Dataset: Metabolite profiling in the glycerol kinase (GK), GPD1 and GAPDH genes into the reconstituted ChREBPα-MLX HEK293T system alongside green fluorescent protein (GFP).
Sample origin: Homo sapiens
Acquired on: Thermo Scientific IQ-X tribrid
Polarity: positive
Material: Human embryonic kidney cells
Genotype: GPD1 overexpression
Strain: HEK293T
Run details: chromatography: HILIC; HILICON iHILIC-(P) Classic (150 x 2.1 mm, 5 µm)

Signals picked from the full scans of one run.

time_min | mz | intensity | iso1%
6.39 | 873.076 | 1.1e5 | -
6.39 | 603.068 | 1.1e5 | -
6.39 | 185.165 | 1.1e5 | -
6.39 | 495.064 | 1.0e5 | -
6.39 | 167.090 | 1.0e5 | -
6.39 | 872.077 | 9.8e4 | -
6.39 | 875.072 | 9.8e4 | 86
6.39 | 118.088 | 9.4e4 | -
6.39 | 153.066 | 9.2e4 | -
6.39 | 664.059 | 8.8e4 | -
6.39 | 718.060 | 7.6e4 | -
6.39 | 218.139 | 7.3e4 | -
6.39 | 87.100 | 6.9e4 | -
6.39 | 339.049 | 6.5e4 | -
6.39 | 174.076 | 6.3e4 | -
6.39 | 450.049 | 6.2e4 | -
6.39 | 732.000 | 5.4e4 | -
6.39 | 733.997 | 5.4e4 | -
6.39 | 232.044 | 5.2e4 | -
6.39 | 106.050 | 5.2e4 | -
6.39 | 113.035 | 4.7e4 | -
6.39 | 505.049 | 4.7e4 | -
6.39 | 186.113 | 4.7e4 | -
6.39 | 326.124 | 4.6e4 | -
6.39 | 311.549 | 4.5e4 | -
6.39 | 293.081 | 4.4e4 | -
6.39 | 79.007 | 4.3e4 | -
6.39 | 79.451 | 4.0e4 | -
6.39 | 116.080 | 3.9e4 | -
6.39 | 158.081 | 3.9e4 | -
6.39 | 177.069 | 3.6e4 | -
6.39 | 188.071 | 3.5e4 | -
6.39 | 447.052 | 3.4e4 | -
6.39 | 120.102 | 3.3e4 | -
6.39 | 325.140 | 3.3e4 | -
6.39 | 232.155 | 3.2e4 | -
6.42 | 177.044 | 6.2e5 | -
6.42 | 179.041 | 6.2e5 | -
6.42 | 229.155 | 4.8e5 | 12
6.42 | 786.165 | 4.0e5 | 30
6.42 | 338.051 | 4.0e5 | -
6.42 | 203.103 | 3.4e5 | -
6.42 | 340.048 | 3.0e5 | -
6.42 | 285.048 | 2.7e5 | -
6.42 | 444.058 | 2.5e5 | 18
6.42 | 181.038 | 2.1e5 | -
6.42 | 554.058 | 2.1e5 | 37
6.42 | 182.191 | 2.1e5 | 10
6.42 | 336.054 | 1.9e5 | -
6.42 | 287.045 | 1.8e5 | -
6.42 | 607.062 | 1.7e5 | -
6.42 | 283.050 | 1.6e5 | -
6.42 | 121.966 | 1.5e5 | -
6.42 | 503.052 | 1.4e5 | -
6.42 | 605.064 | 1.4e5 | -
6.42 | 157.025 | 1.3e5 | -
6.42 | 391.054 | 1.3e5 | -
6.42 | 148.060 | 1.2e5 | -
6.42 | 393.051 | 1.2e5 | -
6.42 | 874.074 | 1.1e5 | -
6.42 | 656.071 | 8.2e4 | -
6.42 | 123.964 | 6.9e4 | -
6.42 | 167.082 | 6.9e4 | -
6.42 | 153.041 | 6.6e4 | -
6.42 | 285.083 | 6.5e4 | -
6.42 | 871.079 | 6.4e4 | -
6.42 | 181.061 | 6.3e4 | -
6.42 | 395.048 | 6.3e4 | -
6.42 | 71.037 | 5.3e4 | -
6.42 | 870.081 | 4.8e4 | -
6.42 | 289.041 | 4.6e4 | -
6.42 | 79.229 | 4.4e4 | -
6.42 | 145.097 | 3.9e4 | -
6.42 | 982.079 | 3.9e4 | -
6.42 | 378.097 | 3.8e4 | -
6.42 | 819.073 | 3.7e4 | -
6.42 | 723.053 | 3.3e4 | -
6.42 | 417.556 | 3.2e4 | -
6.45 | 290.117 | 1.6e5 | -
6.45 | 155.011 | 1.4e5 | -
6.45 | 202.083 | 9.6e4 | -
6.45 | 183.044 | 6.1e4 | -
6.45 | 243.109 | 3.5e4 | -
6.45 | 234.041 | 3.2e4 | -
6.47 | 130.050 | 6.1e5 | -
6.47 | 344.135 | 5.3e5 | -
6.47 | 244.095 | 2.9e5 | -
6.47 | 136.043 | 1.3e5 | -
6.47 | 88.064 | 7.4e4 | -
6.50 | 233.113 | 6.3e5 | -
6.50 | 254.070 | 5.6e5 | -
6.50 | 102.091 | 4.2e5 | -
6.50 | 410.178 | 3.7e5 | -
6.50 | 220.064 | 3.3e5 | -
6.50 | 220.037 | 3.2e5 | -
6.50 | 204.087 | 3.2e5 | -
6.50 | 152.082 | 1.9e5 | -
6.50 | 388.058 | 1.8e5 | -
6.50 | 279.101 | 1.7e5 | -
6.50 | 222.098 | 1.6e5 | -
